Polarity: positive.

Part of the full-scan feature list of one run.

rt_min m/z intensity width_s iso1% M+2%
17.65 715.627 3.4e1 4 - -
17.65 1007.735 1.7e1 3 - -
17.65 1144.756 1.4e1 6 - -
17.66 651.643 6.3e1 3 - -
17.66 615.526 5.4e1 5 - -
17.66 589.524 5.3e1 4 - -
17.66 546.486 4.9e1 4 - -
17.66 673.874 4.1e1 7 - -
17.66 1074.709 3.0e1 13 - -
17.66 742.705 2.6e1 4 - -
17.66 1210.684 2.3e1 8 - -
17.66 727.654 2.0e1 3 - -
17.66 446.884 1.7e1 4 - -
17.66 1518.660 1.7e1 4 - -
17.66 355.270 1.3e1 5 - -
17.67 619.565 6.5e1 8 - -
17.67 877.827 3.8e1 8 - -
17.67 809.834 3.8e1 6 - -
17.67 736.744 3.4e1 4 - -
17.67 745.693 2.7e1 5 - -
17.67 711.644 2.6e1 3 - -
17.67 243.932 2.2e1 5 - -
17.67 739.669 2.2e1 4 - -
17.67 567.869 2.0e1 7 - -
17.67 1450.674 1.9e1 7 - -
17.67 709.493 1.7e1 3 - -
17.67 469.908 4.8e1 4 - -
17.67 773.779 3.5e1 3 - -
17.67 1006.740 3.1e1 7 - -
17.67 762.726 2.6e1 4 - -
17.67 758.700 2.6e1 6 - -
17.67 855.808 2.4e1 4 - -
17.67 497.469 1.7e1 4 - -
17.68 642.571 6.4e1 6 - -
17.68 698.636 4.7e1 9 - -
17.68 710.629 4.2e1 6 - -
17.68 605.882 4.1e1 9 - -
17.68 741.852 3.8e1 8 - -
17.68 611.515 3.0e1 4 - -
17.68 761.642 2.1e1 4 - -
